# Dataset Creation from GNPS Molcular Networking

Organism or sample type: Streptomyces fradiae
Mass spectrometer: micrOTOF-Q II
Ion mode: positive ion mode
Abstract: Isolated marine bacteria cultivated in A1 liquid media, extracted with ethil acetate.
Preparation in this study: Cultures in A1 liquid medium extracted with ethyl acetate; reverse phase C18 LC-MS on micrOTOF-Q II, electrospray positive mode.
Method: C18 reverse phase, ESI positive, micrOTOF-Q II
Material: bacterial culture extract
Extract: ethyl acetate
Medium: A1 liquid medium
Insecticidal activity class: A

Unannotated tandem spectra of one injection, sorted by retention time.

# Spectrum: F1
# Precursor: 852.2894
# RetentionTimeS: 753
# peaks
(481.1867 100)
(482.1853 75)
(483.1877 16)
(130.0851 16)
(131.0887 4)
(376.1324 3)
(95.0055 3)
(483.3222 3)
(373.1219 2)
(374.1589 2)
(123.0408 2)

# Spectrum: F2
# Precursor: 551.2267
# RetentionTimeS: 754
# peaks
(422.1501 100)
(376.1344 38)
(423.1493 32)
(531.3596 19)
(350.1276 14)
(549.4006 14)
(374.1216 13)
(549.2291 13)
(295.1469 11)
(320.1201 11)
(348.1287 10)
(405.1555 10)
(420.1477 9)
(424.1562 8)
(349.1209 8)
(421.1395 8)
(377.1488 8)
(406.1423 7)
(351.1468 7)
(323.1464 6)
(432.1604 6)
(437.2733 6)
(321.1447 6)
(470.1566 6)
(308.1696 5)
(338.1376 5)
(322.1261 5)
(375.1306 5)

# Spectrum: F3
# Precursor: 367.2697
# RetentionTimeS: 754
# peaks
(310.0938 100)
(365.2404 93)
(309.0880 75)
(263.0709 73)
(281.0909 70)
(270.0775 51)
(291.0762 48)
(297.2372 40)
(349.2599 39)
(100.0670 32)
(117.0928 32)
(334.1500 29)
(338.1311 29)
(268.1022 27)
(365.1371 26)
(110.0656 24)
(96.0823 24)
(170.0874 24)
(300.9770 24)
(272.1115 23)
(283.1072 23)
(332.1534 23)
(122.0905 23)
(288.1929 23)
(302.1214 23)
(352.1188 23)
(269.1902 22)
(283.1844 22)

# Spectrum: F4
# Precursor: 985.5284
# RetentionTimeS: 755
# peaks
(481.1866 100)
(482.1868 61)
(130.0853 19)
(483.1860 14)
(507.3272 3)
(505.3069 2)
(508.3508 2)

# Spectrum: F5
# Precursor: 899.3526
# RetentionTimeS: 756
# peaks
(481.1833 100)
(482.1883 40)
(483.1979 12)
(130.0853 11)
(422.1458 5)
(484.1902 4)
(421.1590 3)
(420.1606 2)
(285.0886 2)

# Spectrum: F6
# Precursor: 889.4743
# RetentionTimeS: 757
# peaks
(481.1847 100)
(482.1870 96)
(483.1897 42)
(130.0828 18)
(484.1876 5)
(274.0728 4)
(131.0868 4)
(467.2042 3)
(411.1151 2)
(88.0746 2)

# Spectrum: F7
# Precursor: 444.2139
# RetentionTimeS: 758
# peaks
(444.2116 100)
(308.0897 14)
(428.1887 9)
(386.1351 5)
(309.0915 4)
(429.1803 3)
(414.1563 3)
(412.1565 2)
(400.1561 2)
(409.2808 2)
(442.2462 2)
(354.2138 2)
(330.1597 2)
(293.0706 2)
(388.1383 2)
(308.2483 1)
(398.1368 1)
(360.1250 1)
(118.0602 1)
(331.1046 1)
(275.0908 1)
(346.1797 1)
(144.0639 1)
(427.1566 1)
(292.0901 1)
(277.1219 1)
(387.1411 1)
(284.1076 1)

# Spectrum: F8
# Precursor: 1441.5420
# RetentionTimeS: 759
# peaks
(481.1854 100)
(482.1880 32)
(961.3625 30)
(962.3682 18)
(130.0845 15)
(963.3698 6)
(483.1929 6)

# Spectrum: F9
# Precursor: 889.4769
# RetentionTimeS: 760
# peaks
(482.1876 100)
(481.1859 71)
(483.1934 46)
(130.0842 20)
(484.1892 8)
(131.0865 4)

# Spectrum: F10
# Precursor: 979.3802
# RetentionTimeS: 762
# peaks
(481.1871 100)
(482.1866 50)
(499.1970 36)
(500.1917 31)
(328.1061 26)
(130.0840 19)
(329.1095 16)
(483.1969 10)
(502.1534 9)
(501.1969 5)
(350.1329 5)
(289.1093 4)
(325.0719 3)
(616.2603 3)
(979.3836 3)
(467.2031 3)
(95.0463 3)
(290.1224 3)
(330.1180 3)
(484.1513 3)
(479.2092 3)
(327.0959 3)
(572.2411 3)
(354.1346 3)
(379.1174 3)
(442.1736 3)
(440.1557 3)
(391.1487 3)

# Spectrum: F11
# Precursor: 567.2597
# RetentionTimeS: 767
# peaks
(350.1279 100)
(351.1410 90)
(567.2614 52)
(319.1203 35)
(404.1351 31)
(362.1244 30)
(394.1566 20)
(307.1254 14)
(365.1242 13)
(352.1454 13)
(268.0941 13)
(310.0974 12)
(436.1717 12)
(100.0743 10)
(565.2425 10)
(269.1050 10)
(467.1927 8)
(363.1310 8)
(405.1355 8)
(479.2122 8)
(311.1087 7)
(338.1370 7)
(349.1164 7)
(361.1217 7)
(320.1187 6)
(395.1626 6)
(333.1270 6)
(130.0771 5)

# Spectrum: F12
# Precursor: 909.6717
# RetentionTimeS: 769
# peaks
(399.3434 100)
(398.3398 65)
(400.3460 44)
(401.3498 4)

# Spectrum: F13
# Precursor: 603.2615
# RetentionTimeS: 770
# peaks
(474.1786 100)
(603.2596 53)
(336.1110 50)
(475.1822 37)
(337.1065 27)
(130.0848 17)
(338.1076 11)
(467.2035 8)
(121.0593 8)
(476.1901 7)
(398.3412 7)
(281.1028 4)
(319.1589 4)
(348.1075 4)
(309.1147 3)
(399.3289 3)
(601.2466 3)
(88.0693 3)
(585.1978 3)
(351.1512 2)
(466.1804 2)
(379.1645 2)
(394.1439 2)

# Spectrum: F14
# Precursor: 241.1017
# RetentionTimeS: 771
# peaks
(140.0489 100)
(115.0543 51)
(167.0605 39)
(113.0358 21)
(169.0708 15)
(211.0817 14)
(100.0682 11)
(223.0867 10)
(241.1032 9)
(141.0643 5)
(185.0705 5)
(110.9894 5)
(159.0558 5)
(193.0926 5)
(139.0514 4)
(142.0567 4)
(205.0787 4)
(129.0949 3)
(116.0472 3)
(149.0908 3)
(99.0913 3)
(106.0979 3)
(109.0878 3)
(123.0657 3)
(105.0351 3)
(107.0897 3)
(121.0651 3)
(168.0584 3)

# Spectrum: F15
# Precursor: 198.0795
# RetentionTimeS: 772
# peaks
(154.0608 100)
(117.0621 68)
(142.0722 37)
(152.0176 35)
(112.0413 35)
(126.0448 33)
(115.0512 30)
(99.0350 26)
(98.0551 25)
(109.9963 25)
(136.0375 25)
(110.0560 25)
(114.0303 25)
(92.0794 24)
(132.0406 21)
(105.0335 20)
(102.0429 19)
(109.0956 14)
(128.0473 12)
(183.2114 5)

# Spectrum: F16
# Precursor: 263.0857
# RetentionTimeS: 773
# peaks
(103.0496 100)
(261.1134 78)
(132.0711 65)
(190.0592 52)
(143.0445 50)
(109.0693 49)
(91.0469 48)
(115.0546 46)
(117.0517 46)
(125.0542 46)
(245.0846 43)
(150.0950 40)
(235.1122 32)

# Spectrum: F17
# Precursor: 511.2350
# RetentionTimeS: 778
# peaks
(350.1271 100)
(351.1288 22)
(295.1218 19)
(364.1422 11)
(509.3306 10)
(322.1224 8)
(338.1270 5)
(296.1257 4)
(130.0823 4)
(352.1333 4)
(321.1204 3)
(323.1245 3)
(294.1098 3)
(293.1068 3)
(307.1127 2)

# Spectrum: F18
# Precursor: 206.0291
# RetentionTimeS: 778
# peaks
(121.0198 100)
(103.0512 68)
(122.0329 29)
(105.0565 25)
(93.0260 21)
(104.0429 19)
(94.0569 19)
(132.0433 17)
(129.0578 17)
(87.0034 16)
(116.0563 16)
(142.0777 16)
(92.0462 15)
(96.0336 15)
(117.0683 15)
(188.0302 14)
(109.0543 12)
(111.9840 12)
(115.0473 11)
(130.1578 11)
(118.0403 7)
(129.9859 7)
(107.0635 5)
(136.0032 2)

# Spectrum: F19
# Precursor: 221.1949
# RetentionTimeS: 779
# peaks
(107.0834 100)
(105.0651 57)
(91.0509 54)
(119.0866 41)
(135.1098 33)
(109.1000 32)
(92.0528 30)
(117.0647 25)
(108.0853 21)
(133.0955 17)
(95.0801 15)
(118.0704 12)
(130.0595 12)
(103.0542 12)
(115.0530 12)
(93.0633 10)
(94.0767 8)
(120.0756 8)
(127.0313 6)
(141.0635 6)
(160.0658 6)
(100.0152 6)
(126.0459 5)
(134.0773 5)
(181.0662 5)
(95.0095 5)
(121.0616 5)
(125.1139 5)

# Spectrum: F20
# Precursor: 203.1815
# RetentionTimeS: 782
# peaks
(105.0689 100)
(108.0442 86)
(120.0745 73)
(115.0464 53)
(103.0508 51)
(91.0470 44)
(109.0641 34)
(138.0501 32)
(118.0589 30)
(186.0878 30)
(86.0033 29)
(139.0415 28)
(95.0043 28)
(119.0736 27)
(132.0428 27)
(123.1150 26)
(117.0596 24)
(128.0540 18)
(99.9861 14)
(107.0642 12)
(90.9658 9)
(106.0558 8)
(109.8952 7)

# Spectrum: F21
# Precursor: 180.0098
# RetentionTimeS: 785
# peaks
(111.9843 100)
(130.0004 42)
(95.0046 29)
(106.0587 20)
(137.0656 16)
(125.8389 16)
(91.0472 15)
(103.0481 14)
(120.0382 14)
(121.0684 14)
(128.0540 13)
(105.0660 12)
(140.1269 7)
(130.1030 6)

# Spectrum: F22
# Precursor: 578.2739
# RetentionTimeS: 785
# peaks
(578.2685 100)
(351.1446 55)
(576.2365 21)
(295.1225 14)
(446.1530 13)
(352.1491 13)
(362.1168 10)
(338.1321 10)
(348.1172 10)
(394.1595 9)
(319.1473 8)
(467.1973 7)
(347.1049 7)
(421.1218 7)
(268.0815 7)
(123.0792 6)
(350.1412 6)
(365.1540 6)
(399.3123 6)
(313.2034 6)
(285.1839 6)
(303.1513 6)
(336.0947 6)
(422.1360 6)
(559.3452 6)
(373.1200 6)
(333.1232 5)
(340.1023 5)

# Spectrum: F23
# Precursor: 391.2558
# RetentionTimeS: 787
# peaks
(373.2479 100)
(391.2542 73)
(355.2479 42)
(374.2455 28)
(337.2288 23)
(256.1888 23)
(273.2142 21)
(91.0500 21)
(319.2235 14)
(255.2051 13)
(107.0821 10)
(338.2352 8)
(257.1961 8)
(356.2429 7)
(389.2471 7)
(120.0791 7)
(375.2489 7)
(353.2527 5)
(301.2081 5)
(105.0686 4)
(95.0787 4)
(204.1409 4)
(97.0835 3)
(109.0706 3)
(339.2289 3)
(307.2235 3)
(86.0956 3)
(124.0978 3)

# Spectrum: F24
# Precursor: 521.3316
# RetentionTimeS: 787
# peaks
(319.1601 100)
(521.3323 58)
(285.1787 44)
(102.0892 35)
(320.1643 19)
(437.2731 18)
(91.0472 11)
(503.3404 9)
(100.0428 7)
(403.2825 6)
(519.3314 6)
(338.1230 5)
(295.1219 4)
(291.0992 4)
(137.0514 4)
(394.1519 4)
(487.3560 4)
(376.1053 4)
(310.1094 3)
(337.1067 3)
(505.3622 3)
(286.1803 3)
(110.0668 3)
(501.3674 3)
(277.0799 3)
(279.1141 3)
(404.1321 3)
(501.1843 3)

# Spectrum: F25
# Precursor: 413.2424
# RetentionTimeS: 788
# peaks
(413.2409 100)
(98.0900 2)
(397.2960 2)
(411.1877 2)
(313.2037 2)
(394.3070 1)
(295.1104 1)
(271.1902 1)
(396.1046 1)
(394.1608 1)
(396.2930 1)
(274.2467 1)
(111.0694 1)
(355.2688 1)
(395.2939 1)
(397.1580 1)
(311.0854 1)
(269.0460 1)
(338.1075 1)
(365.1533 1)
(284.1104 1)
(99.0973 1)
(106.0263 1)
(395.1563 1)
(367.2380 1)
(411.0344 1)
(114.0403 1)
(125.0804 1)

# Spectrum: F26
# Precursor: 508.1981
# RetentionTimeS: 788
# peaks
(508.1940 100)
(362.0907 42)
(376.1073 39)
(365.1275 30)
(408.1334 29)
(418.1118 25)
(333.1001 19)
(324.0752 16)
(337.1204 13)
(364.1375 13)
(295.1204 10)
(377.1121 10)
(282.0793 10)
(350.1237 9)
(338.1280 9)
(305.1032 7)
(363.0980 7)
(293.1058 6)
(369.1268 6)
(294.1163 5)
(366.1291 5)
(409.1383 5)
(450.1447 5)
(334.1009 5)
(505.3185 4)
(323.1131 4)
(375.1014 4)
(326.0933 4)

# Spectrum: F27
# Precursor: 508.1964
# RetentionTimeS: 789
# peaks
(508.1981 100)
(376.1052 37)
(408.1319 29)
(362.0910 29)
(418.1139 23)
(365.1255 19)
(333.0988 16)
(364.1384 15)
(324.0768 14)
(363.0963 11)
(295.1204 10)
(305.1069 9)
(409.1294 6)
(377.1076 6)
(337.1191 6)
(282.0818 6)
(338.1257 6)
(350.1154 5)
(366.1338 5)
(450.1411 5)
(325.0780 4)
(294.1131 4)
(334.1008 4)
(95.0556 4)
(306.1116 3)
(330.0967 3)
(344.2388 3)
(467.2095 2)

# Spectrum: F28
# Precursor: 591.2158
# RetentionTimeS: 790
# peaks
(467.2047 100)
(468.2091 23)
(351.1497 14)
(338.1270 12)
(295.1188 10)
(348.1133 10)
(319.1236 7)
(268.0976 7)
(362.1279 6)
(469.2204 6)
(466.1953 5)
(269.1034 5)
(130.0841 5)
(339.1251 4)
(311.0982 4)
(349.1215 3)
(296.1198 3)
(312.1058 3)
(379.1556 3)
(394.1526 3)
(589.3398 3)
(114.0866 2)
(310.0971 2)

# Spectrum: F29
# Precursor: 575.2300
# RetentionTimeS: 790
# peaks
(446.1479 100)
(350.1278 52)
(447.1491 40)
(572.2538 26)
(351.1392 25)
(573.2606 23)
(445.1651 21)
(295.1265 18)
(338.1263 13)
(394.1501 13)
(313.2198 12)
(310.1297 12)
(337.1260 11)
(322.1414 10)
(123.0767 9)
(306.1094 8)
(557.3417 8)
(296.1257 7)
(348.1105 7)
(260.2028 7)
(419.1555 7)
(404.1264 7)
(269.0972 6)
(311.1193 6)
(130.0799 6)
(352.1520 6)
(362.1277 6)
(303.1624 6)

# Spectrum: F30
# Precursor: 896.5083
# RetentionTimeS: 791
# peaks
(338.1278 100)
(495.3415 70)
(467.2104 68)
(575.2314 60)
(462.2244 50)
(406.2914 49)
(452.1244 45)
(493.2381 45)
(280.0915 44)
(444.2752 40)
(472.1622 40)
(800.7411 40)
(633.3283 38)
(481.2846 37)
(413.1403 37)
(712.1797 37)
(391.2363 36)
(407.3535 36)
(520.1731 36)
(527.2803 36)
(578.1268 35)
(600.2759 35)
(299.1212 35)
(326.1379 35)
(392.1739 34)
(670.2606 34)
(335.0812 33)
(454.2411 33)

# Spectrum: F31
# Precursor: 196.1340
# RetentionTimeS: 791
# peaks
(109.0983 100)
(94.0605 93)
(93.0621 86)
(107.0854 72)
(91.0449 69)
(115.0635 66)
(119.0606 54)
(95.0472 52)
(153.0501 51)
(98.0554 46)
(151.0051 40)
(124.0924 39)
(125.0723 38)
(125.0191 37)
(135.0344 33)
(93.9972 17)
(114.9442 17)

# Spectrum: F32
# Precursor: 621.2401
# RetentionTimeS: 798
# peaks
(467.2060 100)
(468.2082 32)
(351.1468 21)
(338.1263 10)
(348.1116 10)
(394.1553 9)
(295.1218 8)
(362.1265 7)
(319.1199 6)
(352.1502 6)
(469.2107 5)
(349.1184 5)
(311.1020 4)
(130.0858 4)
(379.1526 4)
(312.1075 3)
(395.1602 3)
(310.0974 3)
(363.1301 3)
(350.1281 3)
(269.1029 2)
(365.1453 2)
(404.1326 2)
(339.1290 2)

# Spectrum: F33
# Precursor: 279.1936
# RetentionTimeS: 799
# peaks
(279.1910 100)
(262.0904 18)
(263.1735 4)
(103.0477 4)
(109.0939 4)
(132.0993 4)
(100.0128 4)
(117.0768 4)
(277.2415 3)
(146.0555 3)
(101.0646 3)
(116.0439 3)
(112.0183 3)
(121.0823 3)
(107.0788 3)
(110.0450 3)
(262.9749 3)
(277.1338 2)
(122.0505 2)
(261.1079 2)
(269.0946 2)
(260.1757 2)
(149.0173 2)
(261.1797 2)
(106.0827 1)
(118.0902 1)
(263.9380 1)

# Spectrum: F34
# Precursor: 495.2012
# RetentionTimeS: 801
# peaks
(130.0841 100)
(366.1201 39)
(88.0700 16)
(493.3127 16)
(297.2174 15)
(295.1233 12)
(296.1165 11)
(311.1197 11)
(268.0912 7)
(477.1996 7)
(338.1356 7)
(474.3126 7)
(105.0694 6)
(457.3291 6)
(367.1308 5)
(354.1267 5)
(422.1382 5)
(475.3264 4)
(307.1135 4)
(310.0995 4)
(131.0877 4)
(285.0898 4)
(348.0944 4)
(355.1443 4)
(395.1563 4)
(456.3311 3)
(341.1104 3)
(351.1486 3)

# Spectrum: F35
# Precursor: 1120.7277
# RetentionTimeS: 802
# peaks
(764.4683 100)
(765.4678 48)
(766.4727 11)
(292.1656 3)
(736.4735 2)
(767.4691 2)
(360.2254 2)

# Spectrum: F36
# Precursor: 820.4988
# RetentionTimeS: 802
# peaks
(495.2037 100)
(496.2022 27)
(467.1988 23)
(820.5013 12)
(379.2430 9)
(493.2126 8)
(465.1851 8)
(311.1004 7)
(310.0954 7)
(338.1355 7)
(130.0854 5)
(457.2992 5)
(291.1865 4)
(445.2732 4)
(447.2906 4)
(280.0861 4)
(296.1415 4)
(391.1359 4)
(444.1690 4)
(552.2328 4)
(591.2122 3)
(543.2084 3)
(805.4895 3)
(466.2082 3)
(468.2036 3)
(521.2150 3)
(439.3113 3)
(805.3004 3)

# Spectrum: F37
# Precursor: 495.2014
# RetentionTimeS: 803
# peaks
(130.0852 100)
(366.1249 22)
(88.0719 18)
(495.1972 17)
(295.1235 10)
(493.3224 6)
(131.0859 5)
(297.2203 4)
(269.1089 4)
(311.1115 4)
(410.1452 4)
(350.1353 3)
(296.1328 2)
(432.1256 2)
(268.1014 2)
(367.1336 2)
(474.3069 2)
(105.0669 2)
(121.0602 2)
(422.1355 2)

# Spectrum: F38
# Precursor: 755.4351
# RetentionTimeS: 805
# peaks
(437.2754 100)
(400.3560 83)
(755.4376 53)
(495.1955 44)
(310.1020 26)
(496.2058 25)
(401.3502 25)
(467.2060 25)
(438.2784 20)
(311.0923 16)
(383.3311 13)
(319.1631 12)
(394.1471 12)
(102.0897 11)
(350.1179 10)
(379.2370 10)
(351.2194 10)
(352.1971 9)
(753.4014 9)
(363.2455 8)
(465.1927 8)
(399.1577 8)
(380.1527 8)
(497.1993 8)
(428.2017 7)
(349.0924 7)
(338.1138 6)
(130.0873 6)

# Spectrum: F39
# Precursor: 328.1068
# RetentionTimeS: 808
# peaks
(311.0805 100)
(328.1060 33)
(312.0849 25)
(255.0895 24)
(283.0881 10)
(256.0924 9)
(273.0994 8)
(313.0800 5)
(257.0977 4)
(274.0992 4)
(296.1214 4)
(254.0766 4)
(285.0980 3)
(310.1014 3)
(326.1426 2)
(115.0516 2)

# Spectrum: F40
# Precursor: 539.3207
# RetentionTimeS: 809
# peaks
(303.1695 100)
(319.1629 53)
(539.3203 47)
(304.1737 17)
(102.0871 13)
(320.1662 9)
(100.0358 9)
(91.0496 5)
(495.1991 4)
(436.1594 4)
(421.2764 4)
(348.1108 4)
(521.3009 3)
(120.0801 3)
(407.1478 2)
(496.2024 2)
(408.1562 2)

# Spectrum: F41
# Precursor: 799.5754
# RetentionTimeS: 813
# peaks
(373.2730 100)
(355.2626 85)
(374.2745 57)
(356.2638 42)
(391.2821 10)
(375.2751 7)
(392.2816 6)
(357.2635 6)
(337.2510 3)
(338.2569 2)
(319.2407 2)

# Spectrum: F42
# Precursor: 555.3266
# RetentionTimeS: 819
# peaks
(319.1641 100)
(555.3215 43)
(320.1666 17)
(102.0881 16)
(91.0502 7)
(100.0350 5)
(437.2760 4)
(438.2681 2)
(321.1654 2)

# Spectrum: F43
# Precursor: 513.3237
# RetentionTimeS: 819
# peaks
(313.2129 100)
(102.0884 31)
(364.1389 25)
(314.2119 21)
(458.3130 16)
(295.1212 15)
(476.3185 13)
(338.1281 11)
(511.3250 11)
(100.0357 10)
(394.3124 10)
(365.1378 9)
(105.0346 8)
(283.1211 8)
(130.0764 8)
(350.1255 8)
(459.3067 8)
(376.1146 7)
(95.0759 7)
(513.3199 6)
(333.1071 6)
(494.3264 6)
(382.1508 5)
(467.2138 5)
(138.0926 5)
(296.1293 5)
(348.1064 4)
(351.1408 4)

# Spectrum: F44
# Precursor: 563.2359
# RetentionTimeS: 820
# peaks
(348.1112 100)
(436.1682 68)
(351.1484 39)
(349.1131 37)
(319.1250 35)
(362.1199 35)
(561.3113 28)
(404.1307 22)
(394.1535 20)
(545.3511 15)
(391.2410 14)
(365.1277 14)
(437.2687 13)
(405.1388 13)
(268.0933 13)
(375.2630 12)
(560.3828 12)
(282.0995 11)
(306.1269 10)
(352.1464 10)
(119.0870 9)
(437.1717 9)
(421.2840 9)
(270.1016 8)
(320.1304 8)
(560.2194 8)
(350.1442 8)
(323.1127 8)

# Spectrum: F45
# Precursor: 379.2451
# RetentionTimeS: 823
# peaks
(379.2438 100)
(134.0442 14)
(250.1113 12)
(182.0532 5)
(152.0615 2)
(107.0336 2)
(109.0527 2)
(165.0238 1)
(314.0861 1)
(194.0530 1)
(135.0301 1)
(115.0426 1)
(377.2189 1)
(292.1364 1)

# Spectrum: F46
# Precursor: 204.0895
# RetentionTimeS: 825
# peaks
(103.0493 100)
(96.0346 85)
(131.0609 72)
(104.0502 59)
(99.0569 42)
(97.0682 41)
(109.0801 41)
(126.0529 41)
(148.0983 38)
(107.0462 35)
(118.0651 35)
(98.0394 32)
(119.0676 32)
(138.0605 31)
(123.0891 28)
(130.0940 15)
(105.1107 12)
(126.1370 6)

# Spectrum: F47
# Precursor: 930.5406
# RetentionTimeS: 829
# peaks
(382.1548 100)
(383.1527 75)
(481.1929 56)
(454.1354 49)
(384.1525 45)
(549.3938 35)
(479.1861 33)
(467.1954 15)
(385.1537 13)
(390.9717 13)
(339.1380 12)
(310.1121 12)
(482.1883 12)
(351.1180 10)
(480.1998 10)
(524.2410 10)
(252.1004 10)
(478.2215 9)
(704.2003 9)
(455.1486 9)
(610.3121 8)
(560.0463 8)
(312.1078 8)
(298.0898 8)
(528.3109 8)
(626.2997 7)
(338.1161 7)
(796.1806 7)

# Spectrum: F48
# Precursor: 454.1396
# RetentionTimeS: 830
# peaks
(454.1381 100)
(410.1482 97)
(269.1056 58)
(268.0977 40)
(312.1114 29)
(282.1011 27)
(411.1537 24)
(295.1232 12)
(311.1028 11)
(283.1042 11)
(270.1107 11)
(310.0978 7)
(313.1124 7)
(338.1281 6)
(367.1418 6)
(412.1565 4)
(281.1011 3)
(267.0893 3)
(284.1114 2)
(296.1257 2)
(348.1121 2)
(385.2372 2)

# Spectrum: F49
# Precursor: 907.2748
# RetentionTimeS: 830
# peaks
(455.1411 100)
(454.1360 70)
(456.1479 45)
(411.1501 32)
(312.1088 20)
(410.1437 19)
(412.1455 14)
(313.1118 12)
(457.1534 9)
(459.1535 7)
(339.1304 6)
(479.2029 5)
(468.2041 5)
(467.2259 5)
(549.3911 5)
(471.1715 5)
(368.1452 4)
(571.3706 4)
(314.1123 4)
(382.1500 4)
(481.2124 4)
(311.0883 3)
(495.2928 3)
(630.3444 3)
(568.2516 3)
(362.2650 3)
(519.2292 3)
(580.6067 3)

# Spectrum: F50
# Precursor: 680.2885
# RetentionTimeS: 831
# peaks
(680.2878 100)
(394.1581 33)
(351.1485 28)
(362.1261 19)
(395.1548 15)
(379.2433 10)
(467.2035 9)
(352.1541 9)
(310.0992 8)
(454.1371 8)
(363.1259 7)
(348.1173 6)
(365.1397 4)
(404.1389 4)
(350.1286 4)
(319.1279 4)
(678.2885 4)
(311.0985 3)
(308.1178 3)
(459.3523 3)
(468.2170 3)
(349.1260 3)
(380.2702 3)
(307.1186 3)
(396.1544 3)
(377.2374 3)
(393.2248 2)
(666.2883 2)

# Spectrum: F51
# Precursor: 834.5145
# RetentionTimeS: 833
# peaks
(834.5073 100)
(382.1565 39)
(454.1298 16)
(374.2110 14)
(467.1983 13)
(410.1432 12)
(465.1862 11)
(363.2143 11)
(445.2589 10)
(474.2709 9)
(346.2023 8)
(383.1668 8)
(345.1692 8)
(312.1038 8)
(510.2644 8)
(565.2252 7)
(427.2528 7)
(537.2535 7)
(338.1306 7)
(509.2786 6)
(318.2092 6)
(463.2587 6)
(313.1016 6)
(362.2295 6)
(329.1980 6)
(447.2570 6)
(153.1328 5)
(446.2872 5)
